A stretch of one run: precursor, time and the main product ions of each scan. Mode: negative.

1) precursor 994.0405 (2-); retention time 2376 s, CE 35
Big peaks [> 30 %]: 979.228 964.337
Mid-size peaks [5–30 %]: 1603.972 1573.838 1372.609 1303.615 970.226 955.451 786.808
Small peaks [≤ 5 %]: 1604.859 1574.780 1406.580 1373.648 1304.645 1286.650 1207.531 1206.489 980.240 975.907 940.921 849.916 802.181 801.491 685.884 654.387 651.498 624.291 597.457

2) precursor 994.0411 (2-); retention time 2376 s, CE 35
Big peaks [> 30 %]: 979.119 964.074
Mid-size peaks [5–30 %]: 1919.848 1603.754 1573.761 1303.690 976.113 970.059 955.420 801.620 786.503 684.428 654.453 651.403 624.429
Small peaks [≤ 5 %]: 1372.991 1313.471 1206.673 975.121 963.073 961.223 957.386 940.432 920.614 781.556 685.947 636.322 384.061

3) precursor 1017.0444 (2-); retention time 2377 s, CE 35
Big peaks [> 30 %]: 1937.095
Mid-size peaks [5–30 %]: 1979.242 999.545 998.881 995.686
Small peaks [≤ 5 %]: 1882.126 1293.189 1044.098 1000.535 994.218 991.689 984.366 969.613 959.263 958.121 957.312 938.487 936.000 916.523 888.696 870.485 852.440 815.237 808.940 806.997 685.234 628.647 559.414

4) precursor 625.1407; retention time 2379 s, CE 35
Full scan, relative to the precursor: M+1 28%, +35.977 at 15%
Big peaks [> 30 %]: 463.134
Mid-size peaks [5–30 %]: 607.301 301.172
Small peaks [≤ 5 %]: 593.271 527.389 500.462

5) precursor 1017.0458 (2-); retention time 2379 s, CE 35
Big peaks [> 30 %]: 1124.821 1001.476 998.736 977.585 955.635 940.671 936.811 771.463
Mid-size peaks [5–30 %]: 1374.461 1242.227 1005.343 1002.724 1000.572 990.227 985.781 980.620 972.607 934.643 908.588 901.746 887.729 883.502 848.441 786.354 705.606 636.318 572.297 454.061

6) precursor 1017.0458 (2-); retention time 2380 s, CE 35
Big peaks [> 30 %]: 1002.014 1000.109 986.077 957.744 936.814 935.819 928.831
Mid-size peaks [5–30 %]: 1981.510 1953.883 1943.266 1883.999 1053.103 1019.595 995.811 987.195 979.052 973.242 972.167 938.393 929.549 917.765 902.740 901.714 858.711 790.823 723.712 668.467 623.203

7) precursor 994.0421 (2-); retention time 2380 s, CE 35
Big peaks [> 30 %]: 979.475
Mid-size peaks [5–30 %]: 1604.807 1373.465 1304.703 1303.547 980.142 976.608 971.175 970.524 964.832 964.191 955.627 802.142 787.008
Small peaks [≤ 5 %]: 1603.682 1574.755 1573.968 1305.845 1206.649 956.269 950.411 948.024 941.069 936.878 787.641 686.347 651.707 384.421

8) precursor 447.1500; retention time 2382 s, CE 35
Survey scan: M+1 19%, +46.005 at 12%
Big peaks [> 30 %]: 429.317 417.326 323.118 285.144 267.022
Mid-size peaks [5–30 %]: 416.331 400.967 387.368 374.462 362.181 307.136 301.237 300.141 219.104 203.099 200.765
Small peaks [≤ 5 %]: 430.334 419.679 412.176 403.429 402.755 385.072 371.077 256.295 249.069 208.983 193.025 165.203

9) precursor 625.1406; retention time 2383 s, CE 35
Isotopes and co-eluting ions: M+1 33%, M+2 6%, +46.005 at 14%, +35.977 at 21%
Big peaks [> 30 %]: 463.111
Mid-size peaks [5–30 %]: 607.149 300.986
Small peaks [≤ 5 %]: 615.831 603.047 592.477 590.512 588.948 579.429 562.100 560.786 534.876 526.490 493.241 491.474 477.310 447.449 442.353 307.202

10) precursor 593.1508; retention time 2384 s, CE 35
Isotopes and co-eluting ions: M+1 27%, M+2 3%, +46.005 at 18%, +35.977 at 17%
Big peaks [> 30 %]: 473.179 429.229 357.131 327.108
Mid-size peaks [5–30 %]: 449.292 369.238 309.049
Small peaks [≤ 5 %]: 503.201 393.263 297.075

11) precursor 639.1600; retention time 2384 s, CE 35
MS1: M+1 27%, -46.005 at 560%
Big peaks [> 30 %]: 592.996
Mid-size peaks [5–30 %]: 630.376 624.889 620.969 595.343 567.319 565.858 554.440 524.811 517.228 493.119 487.179 485.352 468.379 445.228 430.251 348.188 306.228
Small peaks [≤ 5 %]: 617.348 549.044 546.283 453.159 272.330

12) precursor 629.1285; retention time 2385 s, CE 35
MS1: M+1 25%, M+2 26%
Big peaks [> 30 %]: 593.162
Small peaks [≤ 5 %]: 620.436 619.327 611.017 555.898

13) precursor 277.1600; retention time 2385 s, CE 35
Big peaks [> 30 %]: 233.135 164.093 147.055 129.066
Mid-size peaks [5–30 %]: 259.198 102.897
Small peaks [≤ 5 %]: 262.118 259.892 248.966 242.190 241.147 227.130 225.084 209.134 205.072 188.983 188.088

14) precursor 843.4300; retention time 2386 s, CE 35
Big peaks [> 30 %]: 826.057 825.262
Mid-size peaks [5–30 %]: 833.631 821.294 815.767 813.103 812.309 807.383 806.648 800.883 799.287 797.290 794.443 790.033 781.290 753.231 745.310 741.960 741.009 740.368 685.381 663.438 643.361 605.410 491.428
Small peaks [≤ 5 %]: 826.845 810.612 789.067

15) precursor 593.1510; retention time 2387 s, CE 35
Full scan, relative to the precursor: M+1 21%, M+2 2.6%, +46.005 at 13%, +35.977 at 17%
Big peaks [> 30 %]: 473.233 429.198 357.136 327.105
Mid-size peaks [5–30 %]: 449.236 309.216
Small peaks [≤ 5 %]: 583.720 575.569 503.117 411.284 393.242 369.146 339.372 297.099 285.001

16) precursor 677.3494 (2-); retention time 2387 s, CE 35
Big peaks [> 30 %]: 655.660 646.602
Mid-size peaks [5–30 %]: 668.395 659.582
Small peaks [≤ 5 %]: 968.543 647.708 637.622 631.104 626.414

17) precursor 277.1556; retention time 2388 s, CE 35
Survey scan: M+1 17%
Big peaks [> 30 %]: 233.228 164.098 147.022 129.003
Mid-size peaks [5–30 %]: 259.202 102.969
Small peaks [≤ 5 %]: 247.113 240.981 231.005 216.921 206.943 177.061 141.161 91.024

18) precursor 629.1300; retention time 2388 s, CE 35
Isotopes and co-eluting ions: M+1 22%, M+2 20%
Big peaks [> 30 %]: 593.236
Small peaks [≤ 5 %]: 619.619 614.648 611.615 610.729 607.017 599.337 598.281 584.376 583.279 564.987 550.502 534.284 498.315 492.058 180.943

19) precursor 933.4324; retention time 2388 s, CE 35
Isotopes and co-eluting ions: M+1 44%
Big peaks [> 30 %]: 915.492 889.542 871.468
Mid-size peaks [5–30 %]: 916.484 914.717 903.293 897.146 883.943 872.533 832.334 814.277 808.496 724.539 637.277 570.515
Small peaks [≤ 5 %]: 911.112 909.239 901.983 859.668 854.632 853.520 815.222 770.675 667.429 587.653 530.371 522.397 300.997

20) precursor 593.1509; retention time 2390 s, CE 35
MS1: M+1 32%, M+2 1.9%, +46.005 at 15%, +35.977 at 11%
Big peaks [> 30 %]: 473.155 429.163 357.224 327.113
Mid-size peaks [5–30 %]: 449.179 393.285
Small peaks [≤ 5 %]: 575.257 570.447 558.238 503.327 479.992 463.962 431.308 429.972 418.321 369.220 309.085 285.061

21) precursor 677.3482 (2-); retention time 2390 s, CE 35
Big peaks [> 30 %]: 655.603 646.616
Mid-size peaks [5–30 %]: 668.499
Small peaks [≤ 5 %]: 968.635 662.266 661.217 660.034 659.391 653.463 647.488 637.699 633.589 631.108 588.248

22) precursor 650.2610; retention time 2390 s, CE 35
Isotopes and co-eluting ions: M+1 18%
Big peaks [> 30 %]: 632.327 521.376 377.268
Mid-size peaks [5–30 %]: 614.150 605.590 603.781 513.516 495.348 441.140 254.218
Small peaks [≤ 5 %]: 640.794 635.545 633.284 628.218 611.119 610.333 606.478 604.518 588.356 554.078 524.177 477.123 438.265 433.219 312.214 255.076 210.140 207.941

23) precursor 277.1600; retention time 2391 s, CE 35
Big peaks [> 30 %]: 233.219 163.991 147.019 129.053
Mid-size peaks [5–30 %]: 259.135 231.116 209.087 102.881
Small peaks [≤ 5 %]: 262.010 241.140 239.971 210.014 204.867 202.924 191.979 180.974 129.964 108.975 90.945

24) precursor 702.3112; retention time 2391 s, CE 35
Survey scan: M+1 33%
Big peaks [> 30 %]: 658.317 640.335
Mid-size peaks [5–30 %]: 684.057
Small peaks [≤ 5 %]: 687.880 675.067 672.564 671.903 670.197 652.906 648.019 639.063 624.528 623.311 543.381 533.646 526.064 485.128 440.933

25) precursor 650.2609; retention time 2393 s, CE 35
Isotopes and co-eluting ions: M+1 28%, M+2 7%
Big peaks [> 30 %]: 632.233 521.244 377.281
Mid-size peaks [5–30 %]: 635.423 614.522 495.490 272.162 254.155
Small peaks [≤ 5 %]: 640.438 628.381 626.727 613.776 612.111 602.471 601.543 596.710 590.326 575.219 552.139 531.445 513.253 502.311 477.038 384.421 355.881 312.333 254.892 236.118

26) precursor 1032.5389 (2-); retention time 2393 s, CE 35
Big peaks [> 30 %]: 1015.521 1014.835 1012.302 1011.411 902.728 894.050
Mid-size peaks [5–30 %]: 1679.019 1678.139 1676.812 1435.886 1434.844 1419.052 1006.169 1003.155 1002.418 968.102 967.073 960.086 959.135 946.384 911.402 903.657 895.158 847.167 838.153 774.983 717.397 690.852

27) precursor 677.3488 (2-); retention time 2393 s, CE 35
Big peaks [> 30 %]: 655.404 647.031 646.394
Mid-size peaks [5–30 %]: 669.103 668.410 659.534 656.075
Small peaks [≤ 5 %]: 969.574 968.782 658.457 653.223 650.752 649.142 638.806 637.550 635.475 634.134 633.435 631.069 597.315 440.289 324.308

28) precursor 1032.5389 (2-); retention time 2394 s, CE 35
Big peaks [> 30 %]: 1015.046 1014.360 1012.121 1011.507 1006.211 1002.603 993.795 959.433 902.792 893.780
Mid-size peaks [5–30 %]: 1677.780 1434.829 1015.817 1010.119 992.961 967.704 966.984 958.198 949.328 946.551 911.466 894.599 885.067 881.862 847.361 838.956 838.110 717.405

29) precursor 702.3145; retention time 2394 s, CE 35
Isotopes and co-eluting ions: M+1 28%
Big peaks [> 30 %]: 658.399 640.359
Mid-size peaks [5–30 %]: 684.179 680.511 670.449 656.127 623.404
Small peaks [≤ 5 %]: 693.075 687.642 648.698 641.180 617.570 612.747 600.810 559.875 526.238 472.897 441.510 424.146

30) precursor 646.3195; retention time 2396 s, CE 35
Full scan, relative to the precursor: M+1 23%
Big peaks [> 30 %]: 602.422
Mid-size peaks [5–30 %]: 584.314 545.425 527.073
Small peaks [≤ 5 %]: 629.490 628.020 624.332 610.402 599.982 589.381 585.895 585.186 581.432 577.627 517.409 448.252 385.387 380.111 362.310 283.151 242.947

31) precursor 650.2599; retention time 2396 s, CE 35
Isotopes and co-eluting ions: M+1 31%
Big peaks [> 30 %]: 641.409 632.194 521.270 377.218
Mid-size peaks [5–30 %]: 635.925 631.559 606.277 605.578 560.063 551.131 550.481 506.864 495.321 441.519 272.250 254.193
Small peaks [≤ 5 %]: 634.937 614.495 613.255 603.578 588.510 583.005 569.090 557.277 519.185 502.974 474.460 280.199

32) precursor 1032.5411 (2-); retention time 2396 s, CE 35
Big peaks [> 30 %]: 1954.731 1015.726 1014.910 1011.763 967.962 902.886 894.565 893.917 838.874
Mid-size peaks [5–30 %]: 1695.993 1660.010 1434.848 1023.788 1012.618 1006.460 1003.337 1002.292 994.511 967.011 949.784 937.918 912.641 911.670 904.014 847.888 838.009 817.164 612.323

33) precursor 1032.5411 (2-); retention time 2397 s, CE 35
Big peaks [> 30 %]: 1014.806 1011.867 1002.834 902.951
Mid-size peaks [5–30 %]: 1677.849 1676.929 1436.073 1417.672 1178.152 1015.544 1010.666 1007.039 1006.238 1005.417 993.707 988.515 967.807 966.979 963.884 951.395 949.537 945.998 942.193 893.838 881.479 838.361 717.391 696.123

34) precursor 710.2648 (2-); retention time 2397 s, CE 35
Big peaks [> 30 %]: 692.556
Mid-size peaks [5–30 %]: 693.366 683.592 666.617
Small peaks [≤ 5 %]: 1001.993 767.991 700.966 688.433 675.941 675.089 674.169 665.612 663.894 662.440 639.685 615.617 606.284 584.342 557.888 501.744 369.221

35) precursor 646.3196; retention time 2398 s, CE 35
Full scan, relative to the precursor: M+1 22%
Big peaks [> 30 %]: 602.364
Mid-size peaks [5–30 %]: 629.315 545.399
Small peaks [≤ 5 %]: 637.484 631.463 628.298 616.586 610.396 599.892 585.443 584.493 557.382 527.333 380.262 355.365 318.234 283.244

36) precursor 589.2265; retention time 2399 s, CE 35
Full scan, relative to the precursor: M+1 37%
Big peaks [> 30 %]: 571.248 553.294 536.115 385.220
Mid-size peaks [5–30 %]: 572.223 554.340 472.011 456.348 367.247 269.106
Small peaks [≤ 5 %]: 581.103 580.400 579.188 569.198 544.386 543.127 529.506 513.114 474.343 468.212 437.280 368.059 337.004 331.082 306.333 252.207 251.208

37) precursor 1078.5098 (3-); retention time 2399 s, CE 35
Big peaks [> 30 %]: 1066.984 1062.825 1061.395 1060.713
Mid-size peaks [5–30 %]: 1989.867 1987.113 1379.822 1063.620 1058.801 1057.504 1056.667 1055.953 1055.124 1052.829 1051.501 1047.718 1046.859 1040.664 1034.824 1028.899 1024.095 1023.003 1020.229 1018.138 1016.937 1001.604 995.015 989.660

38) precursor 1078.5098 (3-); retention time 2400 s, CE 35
Big peaks [> 30 %]: 1066.747 1062.896 1061.109 1060.440 1056.849
Mid-size peaks [5–30 %]: 1444.939 1379.680 1180.101 1067.494 1064.923 1058.707 1055.773 1052.780 1047.870 1046.777 1035.157 1034.550 1028.679 1025.989 1024.278 1018.049 1017.015 989.308 981.077
Small peaks [≤ 5 %]: 1036.895 995.646 995.043 839.443

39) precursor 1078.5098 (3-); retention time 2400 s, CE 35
Big peaks [> 30 %]: 1066.654 1062.859 1060.883 1034.547 1028.604
Mid-size peaks [5–30 %]: 1985.679 1483.957 1379.152 1258.145 1198.183 1125.417 1096.594 1059.387 1058.699 1056.732 1055.417 1046.718 1042.505 1032.616 1013.557 1005.931 995.421 989.264 944.193 942.476 840.555 735.456 516.738

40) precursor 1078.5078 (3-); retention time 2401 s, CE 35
Big peaks [> 30 %]: 1066.852 1062.793 1061.161
Mid-size peaks [5–30 %]: 1180.333 1067.721 1063.468 1060.414 1058.799 1057.064 1056.367 1055.658 1052.914 1051.815 1050.854 1046.820 1042.717 1034.874 1028.599 1023.966 1018.385 1017.236 995.168 989.462
Small peaks [≤ 5 %]: 1065.136 1054.668 1040.598 1037.296 1025.827

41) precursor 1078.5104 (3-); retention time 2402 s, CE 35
Big peaks [> 30 %]: 1066.847 1062.838 1060.917
Mid-size peaks [5–30 %]: 1058.622 1057.823 1056.849 1055.539 1054.847 1053.081 1052.280 1047.244 1046.506 1042.277 1040.615 1037.574 1034.448 1028.713 1018.181 1016.832 995.190 989.223
Small peaks [≤ 5 %]: 1088.099 1064.543 1059.431 1051.297 1038.540 1025.372 1000.811

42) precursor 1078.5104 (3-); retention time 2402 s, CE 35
Big peaks [> 30 %]: 1067.065 1063.138 1060.923
Mid-size peaks [5–30 %]: 1180.462 1061.761 1059.281 1058.657 1057.083 1055.886 1055.001 1052.717 1046.792 1040.715 1035.064 1034.296 1028.991 1018.417 995.177 989.509
Small peaks [≤ 5 %]: 1380.133 1065.192 1053.503 1051.646 1049.133 1047.820 1044.178 1041.481 1017.524

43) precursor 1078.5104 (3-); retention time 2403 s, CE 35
Big peaks [> 30 %]: 1067.023 1066.393 1062.684 1060.740 1058.629
Mid-size peaks [5–30 %]: 1484.018 1379.453 1180.032 1059.558 1057.022 1056.408 1055.277 1052.783 1046.845 1040.422 1034.337 1028.993 1028.368 1025.498 1018.188 1017.272 1016.390 1012.321 1000.731 995.007 989.147 919.398 867.202

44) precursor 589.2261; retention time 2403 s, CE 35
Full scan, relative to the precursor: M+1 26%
Big peaks [> 30 %]: 571.300 385.217
Mid-size peaks [5–30 %]: 572.430 554.327 553.184 536.215 367.040 269.073 252.120
Small peaks [≤ 5 %]: 580.192 579.056 545.311 544.362 542.964 527.138 525.377 456.459 448.411 445.099 350.158 337.227 323.934 306.170 287.328 283.181 270.028 251.156 234.173

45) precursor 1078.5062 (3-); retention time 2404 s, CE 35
Big peaks [> 30 %]: 1066.885 1062.906 1061.496 1060.794
Mid-size peaks [5–30 %]: 1058.813 1057.585 1056.698 1055.721 1054.893 1053.469 1050.877 1048.906 1047.611 1046.945 1040.618 1034.668 1028.833 1024.796 1017.746 1016.911 995.188 989.405
Small peaks [≤ 5 %]: 1443.869 1379.517 1067.771 1064.706 1018.853 920.055

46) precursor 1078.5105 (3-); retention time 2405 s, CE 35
Big peaks [> 30 %]: 1066.847 1062.820 1060.838 1056.856
Mid-size peaks [5–30 %]: 1453.098 1444.185 1088.345 1064.806 1061.684 1058.833 1055.710 1053.102 1052.166 1050.895 1046.631 1042.763 1040.564 1034.891 1034.226 1028.924 1025.717 1022.761 1017.944 1016.619 995.090 989.515
Small peaks [≤ 5 %]: 1024.113 919.436

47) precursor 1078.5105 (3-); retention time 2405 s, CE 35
Big peaks [> 30 %]: 1067.011 1062.995 1061.668 1060.948
Mid-size peaks [5–30 %]: 1181.149 1066.372 1063.735 1059.090 1057.062 1056.185 1055.297 1052.888 1047.221 1040.857 1034.888 1029.064 1024.074 995.838 995.192 989.252
Small peaks [≤ 5 %]: 1380.488 1180.416 1064.805 1053.540 1051.326 1026.426 1025.264 985.660

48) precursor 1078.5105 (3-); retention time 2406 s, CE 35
Big peaks [> 30 %]: 1066.768 1062.526 1060.700 1059.583 1055.677
Mid-size peaks [5–30 %]: 1063.211 1061.310 1058.772 1056.826 1054.585 1052.402 1050.880 1046.749 1042.588 1040.542 1030.261 1028.656 1023.954 1016.616 1014.784 994.993 988.925 956.739
Small peaks [≤ 5 %]: 1179.950 1047.563 1034.248 1033.552 849.558

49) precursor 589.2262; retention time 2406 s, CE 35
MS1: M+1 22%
Big peaks [> 30 %]: 571.301 536.160 385.308
Mid-size peaks [5–30 %]: 580.343 572.184 570.260 554.255 553.141 367.265 287.169 269.173 252.164
Small peaks [≤ 5 %]: 561.210 529.420 527.326 525.916 524.913 515.575 504.392 474.377 456.377 436.331 350.412 337.149 324.064 283.093 237.108 211.841

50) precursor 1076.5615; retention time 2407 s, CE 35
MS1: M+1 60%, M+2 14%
Big peaks [> 30 %]: 1058.590
Mid-size peaks [5–30 %]: 1061.305 1040.615 866.527 848.472 734.409 654.441
Small peaks [≤ 5 %]: 996.919 948.705 879.291 830.469 792.489 752.310 744.890 716.547 585.192 583.425 523.391 504.245 468.455

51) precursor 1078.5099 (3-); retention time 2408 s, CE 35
Big peaks [> 30 %]: 1067.060 1063.008 1061.412 1057.497
Mid-size peaks [5–30 %]: 1067.837 1065.702 1063.638 1060.661 1059.049 1056.560 1055.384 1053.115 1051.254 1047.626 1046.858 1035.442 1034.548 1029.427 1028.799 1025.113 1018.210 1017.225 1013.109 1012.313 1001.120 995.263 989.336 983.663

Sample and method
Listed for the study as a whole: food metagenome, blank sample
Instrument: LTQ-FT (Thermo Fisher Scientific)
Sample: organism: food metagenome; food: Pork sausage Vienna
Data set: Untargeted metabolome analysis of foods using LC-MS (1)
Repository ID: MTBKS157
